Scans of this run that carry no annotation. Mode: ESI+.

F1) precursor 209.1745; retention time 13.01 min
peak_mz	65.0400	67.0525	81.0841	83.0981	91.0564	93.0328	93.0734	94.0380	101.0406	107.0505	110.0399	116.0609	119.0498	119.1004	120.0515	125.0590	126.0651	130.0432	131.0508	132.0493	133.0692	147.0823	151.0763	153.0528	154.0524	161.0633	162.0625	163.0739	167.0675	168.0782	176.0839	177.0866	179.0654	194.0839
intensity	7	6	8	8	11	14	6	9	6	6	14	7	11	6	7	26	7	6	13	6	20	8	13	100	13	7	8	13	9	42	6	6	15	14

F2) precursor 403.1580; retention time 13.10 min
peak_mz	145.0297	177.0549	178.0582	178.0948	181.0896	195.0625	209.1154
intensity	12	100	14	5	5	4	6

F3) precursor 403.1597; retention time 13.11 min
peak_mz	117.0354	145.0291	177.0561	178.0577	178.0905	179.0767	194.0916	209.1178
intensity	4	17	100	9	12	6	7	8

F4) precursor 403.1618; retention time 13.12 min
peak_mz	117.0361	145.0287	177.0554	178.0570	181.0816	209.1168
intensity	5	23	100	17	7	5

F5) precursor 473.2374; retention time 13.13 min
peak_mz	83.0913	95.0865	105.0708	109.1016	125.0686	127.0836	133.1031	139.1165	147.1153	161.1209	185.1237	187.1533	189.1342	189.1635	199.1667	206.0590	207.1457	215.1284	217.1625	218.1544	221.0802	222.0796	223.1354	235.1676	236.1684	239.0890	271.1181	378.2330
intensity	6	21	6	8	6	6	13	7	9	12	6	9	6	20	8	7	7	6	12	6	100	15	6	7	5	15	6	6

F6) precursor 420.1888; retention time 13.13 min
peak_mz	145.0287	177.0536	178.0569	181.0860	209.1181
intensity	11	100	12	6	8

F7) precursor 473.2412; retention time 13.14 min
peak_mz	81.0703	95.0845	107.0854	109.0985	119.0848	121.0963	123.1149	133.0981	147.1131	163.1228	179.1074	187.1472	189.1658	190.1651	191.0670	193.0787	199.1553	205.1552	217.1623	221.0809	222.0865	235.1684	239.1117	437.2772	439.3097
intensity	7	18	7	14	7	5	6	19	5	5	7	6	9	5	5	4	5	7	11	100	10	12	7	4	5

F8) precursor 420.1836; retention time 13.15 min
peak_mz	145.0289	177.0561	178.0599	181.0865	209.1198
intensity	9	100	14	7	10

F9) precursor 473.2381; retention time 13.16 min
peak_mz	81.0712	95.0845	107.0820	109.1059	111.0794	119.0839	123.0953	123.1220	133.1014	134.1035	147.1175	161.0905	163.0431	175.1218	175.1609	189.1634	189.2019	199.1426	205.0893	217.1578	221.0804	222.0884	235.1718	236.1815	239.0812
intensity	6	25	6	5	4	5	4	4	23	8	8	6	5	4	4	24	4	9	4	7	100	11	17	4	7

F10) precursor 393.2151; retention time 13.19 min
peak_mz	67.0567	68.0540	69.0743	81.0670	83.0477	95.0485	97.0744	113.0931	119.0874	133.0996	135.0734	175.1470	191.1415	193.1713	201.1255	219.1376	237.1426	251.1765	261.0021	297.1620	298.1792	315.1784	376.2579	377.2632	377.3144	378.2653
intensity	6	5	5	6	5	19	5	5	10	19	6	14	25	6	12	17	14	5	6	14	5	5	100	20	13	7

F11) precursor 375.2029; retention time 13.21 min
peak_mz	65.0402	67.0547	83.0502	95.0495	96.0537	109.0991	113.0984	119.0889	133.0981	135.0775	135.1043	151.0764	158.1125	159.1153	173.1280	175.1422	177.1253	178.1332	185.0938	187.1280	191.1456	192.1418	197.1169	201.1289	202.1336	209.1299	219.1391	229.1188	241.1668	241.2017	252.1663	269.1895	297.1819	315.1939	316.1804	333.1981
intensity	4	18	46	100	9	10	14	9	7	6	4	4	5	7	10	4	5	5	5	5	17	8	4	47	11	5	7	7	5	5	4	6	8	25	6	5

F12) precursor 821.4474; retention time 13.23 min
peak_mz	113.0956	114.0973	175.1482	176.1549	193.1637	201.1307	203.1407	205.1608	219.1377	231.1364	237.1443	247.1344	251.1687	269.1901	297.1738	298.1810	309.1668	310.1754	315.1909	316.1961	323.1795	333.2073	334.2152	357.2077	358.2045	375.2165	376.2225	393.2264	394.2324	411.2375
intensity	15	4	8	5	4	14	4	9	9	5	6	5	4	5	49	7	23	9	25	8	5	32	5	23	6	100	21	39	10	10

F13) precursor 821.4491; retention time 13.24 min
peak_mz	113.0952	175.1507	201.1254	203.1393	205.1625	231.1353	235.1655	255.1629	281.1772	287.2041	297.1734	298.1814	309.1680	310.1738	315.1900	316.2002	323.1747	333.2079	357.2095	375.2164	376.2146	377.2252	393.2321	394.2283	411.2704	501.3028	521.4443
intensity	24	9	10	7	7	8	5	7	5	5	43	8	20	7	25	7	6	24	21	100	22	5	48	11	5	4	4

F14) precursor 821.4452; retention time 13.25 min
peak_mz	113.0966	175.1466	191.1392	201.1282	203.1374	205.1643	219.1394	231.1358	233.1501	245.1627	246.1540	255.1562	255.3010	265.1395	281.1768	287.1949	297.1743	298.1704	305.2075	309.1711	310.2293	315.1933	316.1951	323.1940	333.2026	357.2004	358.2204	358.2796	375.2178	376.2291	393.2217	394.2245	411.2361
intensity	13	16	4	10	6	7	4	6	5	4	5	4	4	8	6	5	59	13	4	19	4	25	6	8	22	17	6	5	100	23	61	18	9

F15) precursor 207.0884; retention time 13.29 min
peak_mz	91.0557	93.0311	93.0722	103.0540	104.0635	105.0689	106.0371	115.0549	119.0493	121.0678	130.0371	131.0518	132.0571	133.0642	145.0646	147.0758	149.0588	151.0759	153.0540	161.0596	162.0649	163.0752	164.0882	168.0770	175.0755	176.0842	177.0537
intensity	6	6	5	14	5	12	5	10	7	6	4	7	7	36	6	12	17	6	17	100	7	6	5	17	10	56	13

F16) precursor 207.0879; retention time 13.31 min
peak_mz	91.0553	93.0347	103.0532	104.0598	105.0694	107.0462	115.0550	117.0684	118.0425	119.0503	121.0644	125.0591	129.0334	131.0508	132.0564	133.0654	134.0663	135.0794	145.0671	146.0782	147.0806	149.0605	151.0765	153.0545	160.0506	161.0593	162.0630	163.0713	168.0793	175.0798	176.0847	177.0552	177.0831	178.0643	191.0656	192.0734
intensity	10	4	6	6	19	7	9	5	4	5	11	9	6	13	8	46	10	4	5	7	6	19	11	25	4	100	17	12	12	6	77	17	13	4	5	8

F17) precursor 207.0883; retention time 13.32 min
peak_mz	79.0522	91.0540	103.0551	105.0730	106.0426	113.0206	115.0534	118.0429	121.0638	125.0617	129.0333	131.0482	133.0664	134.0715	145.0642	146.0328	146.0727	147.0434	147.0791	148.0808	149.0602	151.0778	153.0569	161.0598	162.0664	163.0761	168.0819	175.0753	176.0834	177.0544	177.0844	177.1573	191.0659	192.0820
intensity	4	22	8	10	6	4	7	5	9	7	6	17	38	7	12	4	10	8	9	6	19	13	26	100	15	7	9	11	67	25	11	4	4	8

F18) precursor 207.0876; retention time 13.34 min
peak_mz	65.0393	91.0576	93.0321	93.0708	104.0541	105.0679	106.0406	107.0611	110.0371	115.0539	117.0679	118.0392	119.0504	121.0653	125.0600	131.0519	132.0547	133.0646	145.0641	146.0714	147.0807	149.0580	151.0743	153.0541	154.0882	160.0452	160.0905	161.0598	162.0642	163.0732	168.0801	175.0782	176.0846	177.0562	177.0893	178.0731
intensity	6	6	17	4	5	22	7	5	7	16	9	5	10	9	9	7	7	38	10	5	6	16	8	41	6	5	5	100	15	9	12	8	63	20	13	9

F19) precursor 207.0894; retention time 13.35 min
peak_mz	65.0375	79.0583	91.0517	103.0561	105.0712	106.0436	115.0566	116.0527	118.0448	119.0507	121.0715	123.0388	125.0573	129.0302	131.0479	133.0639	134.0691	145.0610	147.0518	147.0757	149.0644	151.0789	153.0544	161.0615	162.0623	163.0745	164.0857	168.0779	168.1307	175.0715	176.0833	177.0530	177.0905	179.0844	192.0782	194.1341
intensity	9	9	15	10	16	8	13	6	7	24	6	6	15	17	25	61	8	12	11	10	12	17	60	100	17	11	7	32	7	8	75	15	12	6	7	6

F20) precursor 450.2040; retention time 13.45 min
peak_mz	81.0741	121.1113	147.0442	165.0566	175.0894	176.0879	177.0925	207.1022	208.1072	219.1608	249.1854	249.2171	250.1888	388.2358
intensity	6	6	8	11	6	20	6	100	17	6	26	20	7	8

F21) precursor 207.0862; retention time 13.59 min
peak_mz	65.0373	79.0561	89.0404	91.0545	93.0329	105.0694	116.0610	119.0460	121.0649	125.0609	129.0328	131.0541	133.0635	143.0541	145.0673	147.0442	147.0756	149.0638	150.0677	151.0766	153.0562	161.0609	162.0667	163.0728	168.0851	175.0817	176.0843	177.0553	177.0887	179.0666	192.0713	194.0866
intensity	6	6	5	13	10	18	8	10	14	11	8	14	39	9	9	8	15	8	7	9	45	100	17	7	14	6	59	14	12	5	8	7

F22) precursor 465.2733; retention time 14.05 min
peak_mz	69.0683	99.0778	133.0997	139.1093	145.0282	147.1176	151.1169	163.0761	176.1053	177.0548	178.0566	179.1001	179.1397	193.1259	195.0661	196.0668	207.0999	207.1398	208.1100	217.1947	223.0971	235.2005	236.2022	271.2201	366.2224	403.2859	413.3268
intensity	5	7	8	6	11	9	6	5	6	100	16	7	6	7	53	13	12	10	6	11	6	14	7	8	6	5	5

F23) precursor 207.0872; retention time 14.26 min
peak_mz	78.0481	79.0562	91.0535	91.0807	93.0330	103.0564	104.0588	105.0704	107.0486	116.0605	117.0723	118.0422	121.0737	127.1207	129.0338	130.0434	131.0470	132.0581	133.0665	134.0699	145.0675	146.0688	147.0469	149.0609	151.0714	153.0535	161.0592	161.1433	162.0630	163.0772	168.0827	176.0868	177.0586	177.0860	178.0625	179.0764
intensity	6	5	5	6	9	16	5	12	22	8	6	6	5	5	9	5	13	4	28	14	7	8	10	16	5	19	100	5	18	5	5	45	11	14	5	5

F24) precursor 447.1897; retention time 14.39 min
peak_mz	165.0905	193.0906	195.0654	196.0678
intensity	15	6	100	12

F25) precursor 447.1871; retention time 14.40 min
peak_mz	165.0901	193.0892	195.0664	196.0697	223.0978
intensity	12	6	100	13	4

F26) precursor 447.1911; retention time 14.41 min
peak_mz	165.0909	193.0856	195.0651	196.0683
intensity	13	6	100	12

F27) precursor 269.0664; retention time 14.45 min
peak_mz	131.0433	145.1030	167.0342	226.0603	227.0637	254.0580
intensity	36	31	74	100	37	64

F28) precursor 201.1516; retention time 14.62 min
peak_mz	79.0464	81.0687	91.0542	95.0836	105.0712	109.1190	117.0668	128.0649	129.0739	130.0758	131.0853	143.0826	145.1015	146.1039	147.1123	158.1123	159.1180	160.1169
intensity	5	5	11	6	36	5	15	7	9	14	26	4	100	10	6	5	16	6

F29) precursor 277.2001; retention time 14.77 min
peak_mz	67.0545	69.0695	77.0379	79.0541	80.0591	81.0690	83.0835	83.1031	91.0518	93.0697	95.0874	97.0974	105.0695	107.0848	109.0982	109.1198	119.0871	121.1017	133.1041	135.1172	147.1186	147.1406	149.1334	161.1448	163.1447	163.8840
intensity	25	16	17	58	6	29	5	8	16	100	10	8	10	50	10	6	10	27	15	15	6	7	6	7	6	5

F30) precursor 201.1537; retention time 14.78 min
peak_mz	67.0519	77.0375	79.0565	91.0538	105.0696	107.0877	115.0563	117.0693	119.0830	129.0693	130.0779	131.0851	143.0856	144.0940	145.0641	145.1007	146.1113	159.1174	160.0893
intensity	4	5	6	6	63	5	5	14	8	6	22	18	14	15	5	100	8	35	8

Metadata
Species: Eremophila spathulata
Instrument: micrOTOF-Q II
Sample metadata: material: leaf extract; setting: eremean; phylogenetic clade: h11
Study: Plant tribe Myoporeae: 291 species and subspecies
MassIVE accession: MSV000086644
